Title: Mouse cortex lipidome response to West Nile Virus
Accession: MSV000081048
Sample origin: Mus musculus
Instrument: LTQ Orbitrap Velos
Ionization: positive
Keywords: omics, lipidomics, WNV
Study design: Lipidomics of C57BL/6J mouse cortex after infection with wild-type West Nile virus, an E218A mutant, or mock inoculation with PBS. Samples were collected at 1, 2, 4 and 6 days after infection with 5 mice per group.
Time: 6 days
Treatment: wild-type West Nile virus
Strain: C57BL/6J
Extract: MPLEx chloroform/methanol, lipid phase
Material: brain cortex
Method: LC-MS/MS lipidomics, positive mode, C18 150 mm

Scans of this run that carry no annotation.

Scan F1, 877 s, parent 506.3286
m/z,rel. int.
375.174,7
376.175,32
377.177,56
431.234,5
432.236,34
433.240,100
478.017,4
489.302,62

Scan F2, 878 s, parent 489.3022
m/z,rel. int.
319.109,6
320.112,16
321.114,15
375.176,8
376.174,60
377.177,100
432.232,4
433.241,15

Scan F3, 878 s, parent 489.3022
m/z,rel. int.
376.118,5
377.151,11
432.276,24
433.199,100

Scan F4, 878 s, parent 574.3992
m/z,rel. int.
335.304,9
389.341,72
403.319,12
414.217,5
431.093,13
433.179,12
475.448,8
487.321,61
501.291,4
518.307,6
529.400,100
530.305,9
555.302,5
556.405,55
557.340,14
565.496,7

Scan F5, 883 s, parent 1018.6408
m/z,rel. int.
510.224,8
531.345,100
532.332,78
570.348,5
691.770,5
770.995,4
857.691,7
885.554,8
908.115,26
931.773,5
933.493,4
934.480,5

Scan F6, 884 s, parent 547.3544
m/z,rel. int.
96.904,5
123.855,6
133.085,12
184.073,100
185.076,51
186.077,45
269.738,6
289.755,6
405.426,6

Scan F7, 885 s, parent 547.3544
m/z,rel. int.
163.978,7
184.052,20
184.978,14
186.076,14
268.196,4
425.245,5
449.260,10
484.482,7
487.374,28
488.306,16
502.347,5
505.301,76
526.310,5
527.396,6
528.617,6
529.432,41
530.449,100
538.677,7

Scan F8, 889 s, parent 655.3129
m/z,rel. int.
147.117,5
167.979,5
175.015,17
181.026,61
227.046,22
231.077,9
239.046,5
257.057,12
283.109,30
313.119,100
331.129,7
369.182,70
487.127,30
509.203,7
543.189,98
570.255,8
599.252,29

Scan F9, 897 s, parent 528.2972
m/z,rel. int.
173.182,29
205.116,26
240.857,35
252.222,14
318.189,16
511.125,100

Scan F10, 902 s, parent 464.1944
m/z,rel. int.
128.953,26
153.963,18
170.805,15
171.138,100
185.116,20
196.164,17
231.079,21
238.217,15
319.085,17
324.260,20
331.745,19
348.149,15
375.151,20
406.194,17
408.106,69
408.169,70

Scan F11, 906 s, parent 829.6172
m/z,rel. int.
341.231,26
461.190,23
486.305,21
509.114,24
531.489,30
532.372,100
550.611,28
587.630,21
595.526,19
653.377,28
662.975,28
729.376,38
743.823,27
756.601,22
786.018,23
797.912,29
811.488,82
812.347,24

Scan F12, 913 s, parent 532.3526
m/z,rel. int.
319.108,4
375.171,100
431.234,78
487.296,30
532.354,4

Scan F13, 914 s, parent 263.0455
m/z,rel. int.
121.100,6
123.057,7
135.164,6
163.135,8
165.217,10
177.192,5
189.182,4
245.195,100

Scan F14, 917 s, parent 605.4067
m/z,rel. int.
149.124,6
165.130,6
179.193,9
247.298,26
265.211,100
265.994,15
267.240,25
321.370,16
417.415,7
475.455,7
487.524,7
530.363,7
531.749,11
545.248,11
547.343,23
549.146,7
569.566,15
587.530,31

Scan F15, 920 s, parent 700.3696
m/z,rel. int.
655.325,100

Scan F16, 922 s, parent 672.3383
m/z,rel. int.
294.243,37
393.446,56
516.291,46
532.654,21
573.561,63
629.303,65
636.644,100
653.578,44

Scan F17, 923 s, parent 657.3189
m/z,rel. int.
181.025,7
283.108,4
284.112,4
313.119,12
314.122,15
315.125,9
369.181,13
370.185,23
371.187,20
488.130,6
489.133,8
543.191,5
544.193,38
545.195,81
600.255,22
601.258,100
657.320,38

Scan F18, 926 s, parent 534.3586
m/z,rel. int.
375.170,17
376.174,74
377.177,86
431.228,6
432.237,43
433.240,100
488.300,7
489.302,44
534.360,9

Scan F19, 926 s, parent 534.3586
m/z,rel. int.
432.267,9
433.248,17
488.398,21
489.304,100

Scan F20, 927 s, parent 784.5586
m/z,rel. int.
298.242,32
487.311,8
686.478,5
728.467,100
729.130,8
766.573,54

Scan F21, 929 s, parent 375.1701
m/z,rel. int.
263.046,49
319.109,100
375.171,53

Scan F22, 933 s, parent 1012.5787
m/z,rel. int.
541.322,9
627.701,8
771.596,10
872.640,6
877.008,8
899.255,6
900.307,5
925.513,6
927.975,6
951.802,19
955.559,100
956.655,74
957.630,14
962.900,6
975.752,10
976.738,7
980.745,11
994.655,9

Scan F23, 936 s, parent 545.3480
m/z,rel. int.
104.107,56
105.110,7
184.073,100
185.076,14
527.329,5
545.341,13

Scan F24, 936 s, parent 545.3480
m/z,rel. int.
184.034,30
526.377,100
527.387,71

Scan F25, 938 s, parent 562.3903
m/z,rel. int.
451.255,24
452.195,100
487.348,5
517.180,6
544.795,6

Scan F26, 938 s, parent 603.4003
m/z,rel. int.
135.045,32
247.944,12
265.224,79
307.279,16
319.301,54
325.319,13
409.442,17
491.178,12
543.199,100
544.197,13
545.380,44
546.578,15
547.216,69
561.437,15
567.576,17
571.357,15
585.625,97
586.468,20

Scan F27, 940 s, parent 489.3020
m/z,rel. int.
210.110,5
319.108,4
320.112,17
321.114,19
375.172,9
376.174,64
377.177,100
433.241,14

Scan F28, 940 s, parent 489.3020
m/z,rel. int.
376.387,4
377.314,12
432.103,27
433.252,100

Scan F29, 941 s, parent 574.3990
m/z,rel. int.
291.161,7
315.332,4
335.241,6
389.305,100
403.175,16
433.141,7
469.432,5
487.379,17
511.414,5
529.365,97
555.632,6
556.417,36
557.300,6

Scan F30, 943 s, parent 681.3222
m/z,rel. int.
194.127,5
194.949,100
282.263,4
336.352,5
352.386,5
366.256,4
478.556,8
496.519,5
505.719,5
541.296,7
570.329,10
583.574,5
605.643,13
622.318,5
623.690,17
644.677,4
659.430,4
663.527,20

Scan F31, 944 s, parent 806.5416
m/z,rel. int.
320.399,38
336.228,12
448.230,13
466.429,16
592.245,14
619.708,30
620.622,32
621.382,15
708.897,17
717.441,11
719.532,48
744.485,16
745.139,14
759.208,36
761.764,33
770.592,21
788.398,100
789.501,16

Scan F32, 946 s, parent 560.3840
m/z,rel. int.
215.937,10
264.074,10
323.335,12
335.264,14
461.432,14
469.328,16
487.511,17
496.785,19
497.524,100
499.329,27
500.919,20
502.271,94
512.515,11
515.308,27
528.502,11
541.375,10
542.406,38
543.487,20

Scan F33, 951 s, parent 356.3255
m/z,rel. int.
147.074,7
219.251,6
233.174,6
283.082,5
298.152,5
311.163,84
312.319,5
313.316,17
313.954,5
320.301,100
338.213,20
339.214,18

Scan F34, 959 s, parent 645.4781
m/z,rel. int.
194.076,2
250.124,2
260.164,3
316.307,3
318.221,4
332.225,4
333.296,2
334.261,11
336.200,3
348.027,2
350.221,7
459.482,2
474.450,3
489.376,11
545.392,18
627.425,5
628.539,8
645.484,100

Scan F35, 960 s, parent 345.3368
m/z,rel. int.
96.968,48
169.973,59
283.321,63
284.155,57
311.221,55
327.234,100
328.264,79

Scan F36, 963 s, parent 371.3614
m/z,rel. int.
128.978,10
241.118,11
242.128,15
259.162,18
260.204,32
267.263,7
280.227,10
283.126,8
309.235,37
312.066,10
316.132,7
326.277,9
327.263,100
330.097,17
336.203,7
354.189,70
355.162,40
356.104,63

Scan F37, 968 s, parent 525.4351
m/z,rel. int.
170.117,21
188.128,10
340.292,4
464.224,14
481.232,10
482.235,100

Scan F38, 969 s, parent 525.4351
m/z,rel. int.
170.029,28
188.036,90
280.176,30
463.263,4
464.214,47
466.520,11
467.366,100
481.223,5
482.234,37
507.365,20

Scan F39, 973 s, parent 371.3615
m/z,rel. int.
128.977,18
147.007,20
241.039,24
259.141,93
280.253,79
295.303,8
298.224,28
299.173,5
308.265,100
325.268,14
326.222,66
329.133,6
353.253,24
355.169,18

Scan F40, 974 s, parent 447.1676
m/z,rel. int.
159.052,5
177.059,6
215.146,11
223.001,14
241.074,6
258.950,22
271.147,11
279.050,27
335.069,69
391.099,100
429.324,4

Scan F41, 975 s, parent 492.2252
m/z,rel. int.
116.968,11
195.036,35
210.110,43
211.113,37
212.114,20
259.012,10
320.254,8
391.106,8
447.169,100
474.441,8

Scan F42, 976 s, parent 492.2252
m/z,rel. int.
195.005,5
447.169,100
474.290,8

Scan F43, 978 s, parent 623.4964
m/z,rel. int.
184.067,6
210.125,6
211.063,6
294.145,12
308.178,7
394.299,18
417.400,6
465.483,6
496.455,8
505.571,13
521.319,10
538.274,11
547.622,9
556.602,7
567.332,100
587.418,11
605.431,65
606.302,19

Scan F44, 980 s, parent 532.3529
m/z,rel. int.
319.109,5
375.171,100
431.234,78
487.297,26
532.354,4

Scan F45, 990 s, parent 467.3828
m/z,rel. int.
170.118,20
188.147,33
261.092,12
280.330,10
292.247,9
296.152,8
297.334,7
307.174,9
372.108,8
395.472,9
407.305,9
409.107,12
411.158,60
431.457,11
439.379,13
449.363,100
450.396,48
458.882,10

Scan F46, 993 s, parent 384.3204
m/z,rel. int.
145.121,17
163.066,10
191.142,13
201.934,23
202.880,13
254.152,20
260.242,16
266.205,33
277.088,17
281.052,10
293.107,14
295.268,16
298.298,13
320.237,27
325.360,17
329.216,29
350.264,10
366.236,100

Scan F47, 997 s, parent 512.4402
m/z,rel. int.
327.230,7
449.461,7
454.447,8
467.425,22
494.417,14
495.472,100

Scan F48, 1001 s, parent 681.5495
m/z,rel. int.
212.157,20
259.251,17
276.268,25
277.176,24
278.187,20
282.153,54
294.206,96
296.204,14
328.164,13
352.324,28
353.309,15
487.367,17
525.483,16
581.509,13
587.560,12
605.539,54
623.513,100
663.507,10

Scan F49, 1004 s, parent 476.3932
m/z,rel. int.
413.343,100
431.344,78

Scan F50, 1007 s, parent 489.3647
m/z,rel. int.
210.021,100
211.086,6
302.257,10
318.178,9
443.327,16
444.309,8
471.421,11
472.355,8

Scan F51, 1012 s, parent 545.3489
m/z,rel. int.
183.993,11
248.121,33
250.128,12
266.067,31
318.219,41
328.278,14
363.119,11
415.399,15
447.212,17
460.187,18
483.703,10
485.257,36
487.412,20
489.193,21
500.317,24
513.290,11
527.438,100
528.403,30

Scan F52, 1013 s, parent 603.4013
m/z,rel. int.
175.126,9
307.339,8
354.190,8
375.358,5
463.709,5
518.372,100
521.513,4
529.445,5
543.102,5
544.296,16
547.013,5
550.626,6
567.415,4
568.714,6
585.670,22
586.426,6

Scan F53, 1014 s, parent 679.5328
m/z,rel. int.
180.099,15
184.073,12
194.115,100
206.115,11
220.130,84
222.110,4
223.118,5
224.126,6
280.151,9
282.132,8
318.239,8
320.253,7
382.216,9
477.375,5
623.243,6

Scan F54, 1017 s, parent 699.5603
m/z,rel. int.
172.062,6
256.214,8
279.261,5
292.222,19
294.229,16
296.228,13
308.212,5
310.225,11
328.254,7
362.262,11
369.697,6
601.516,23
623.639,15
640.477,13
641.508,100
654.361,39
655.178,5
681.473,12

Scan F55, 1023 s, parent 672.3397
m/z,rel. int.
280.231,34
315.243,27
375.444,45
391.312,35
392.266,45
397.462,27
437.082,29
459.171,25
518.629,66
569.332,24
574.663,40
601.378,28
614.195,32
616.356,41
627.971,26
653.559,62
654.352,24
655.561,100

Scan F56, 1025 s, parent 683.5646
m/z,rel. int.
193.063,22
198.062,49
210.129,28
228.099,33
245.225,22
256.220,33
259.164,20
269.227,32
280.243,99
294.254,93
296.232,82
354.399,32
386.373,27
585.595,20
589.584,34
607.564,100
625.375,77
665.457,45

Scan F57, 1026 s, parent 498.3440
m/z,rel. int.
104.107,6
184.073,100
185.077,41
186.077,33

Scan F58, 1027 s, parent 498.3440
m/z,rel. int.
183.975,74
185.075,32
186.023,25
480.341,100
481.266,4

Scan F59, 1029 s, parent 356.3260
m/z,rel. int.
92.921,14
128.954,17
142.133,14
185.100,14
266.990,14
285.010,35
286.008,58
287.009,23
300.196,35
318.237,23
328.261,21
340.263,100

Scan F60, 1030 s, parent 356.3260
m/z,rel. int.
109.139,10
120.112,33
123.935,15
197.017,25
245.186,40
250.271,22
263.290,100
267.014,91
269.033,83
296.068,37
300.201,62
301.176,29
311.290,46
324.218,15
338.280,75

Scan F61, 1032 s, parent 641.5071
m/z,rel. int.
262.228,33
292.295,16
298.352,29
364.186,16
437.147,26
456.425,20
518.543,25
519.487,42
538.207,46
556.502,25
567.317,22
580.454,28
582.201,38
585.472,36
586.391,16
595.322,24
623.543,100
624.688,35

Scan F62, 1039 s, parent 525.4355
m/z,rel. int.
170.015,28
188.044,76
280.210,13
340.267,5
449.380,7
467.323,100
469.209,35
470.213,6
480.359,11
507.460,11

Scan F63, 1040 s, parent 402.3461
m/z,rel. int.
85.037,7
239.171,6
240.188,10
241.290,4
283.202,16
341.250,13
342.260,100
343.270,76

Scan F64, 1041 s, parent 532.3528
m/z,rel. int.
375.171,100
431.234,81
487.296,30
532.354,6

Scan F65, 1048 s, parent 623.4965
m/z,rel. int.
181.089,9
241.242,17
278.124,8
312.327,16
346.327,8
428.445,9
436.430,11
449.314,12
465.397,8
477.217,15
480.251,11
517.356,11
535.276,9
560.630,10
567.256,31
587.621,14
605.568,49
623.502,100

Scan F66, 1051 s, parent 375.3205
m/z,rel. int.
107.133,22
110.949,7
125.057,22
134.964,45
142.091,10
152.984,18
155.085,17
170.056,15
172.083,53
187.954,100
216.221,17
217.070,12
233.114,12
247.015,8
248.066,15
319.064,71
357.128,32
357.945,7

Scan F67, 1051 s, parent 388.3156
m/z,rel. int.
163.045,4
280.222,7
324.169,10
325.198,15
330.395,14
331.111,6
332.199,10
333.218,12
343.307,100
352.278,12
360.114,7
370.241,29
371.300,39

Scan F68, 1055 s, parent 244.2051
m/z,rel. int.
135.134,26
136.136,81
150.069,19
160.984,65
173.075,31
176.177,52
183.980,76
185.232,28
198.201,63
202.206,100
214.273,91
227.289,58

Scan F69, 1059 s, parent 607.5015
m/z,rel. int.
135.156,4
184.095,5
267.244,6
294.315,5
333.117,4
406.304,3
422.238,3
427.396,5
476.263,3
509.119,6
522.499,10
525.055,3
533.532,7
547.025,6
551.230,14
589.605,27
590.490,5
607.500,100

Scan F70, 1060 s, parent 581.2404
m/z,rel. int.
184.073,100
185.076,5
239.046,5
337.023,16
393.085,25
469.116,22
525.180,94
581.241,54

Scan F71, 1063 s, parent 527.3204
m/z,rel. int.
191.084,53
386.346,7
398.193,50
454.114,54
469.433,38
509.346,27
510.300,100

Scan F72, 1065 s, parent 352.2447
m/z,rel. int.
121.075,6
164.216,7
165.039,4
191.115,7
193.169,28
194.221,17
210.105,12
210.939,5
212.190,11
247.302,8
266.936,14
292.002,11
306.176,14
309.359,6
317.393,7
334.270,67
335.301,100
350.302,12

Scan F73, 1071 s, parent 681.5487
m/z,rel. int.
184.066,11
276.336,10
278.236,11
282.206,9
292.240,18
294.203,56
296.252,9
308.267,13
310.214,15
328.320,10
352.185,17
487.406,9
540.517,10
587.622,11
605.545,94
622.511,14
623.579,100
663.475,27

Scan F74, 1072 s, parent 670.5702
m/z,rel. int.
184.007,17
276.070,13
294.148,10
296.253,14
359.233,10
377.242,14
431.197,11
528.397,11
529.978,22
562.162,10
572.438,27
573.678,13
594.477,11
611.339,35
615.180,24
626.284,37
652.427,100
653.332,21
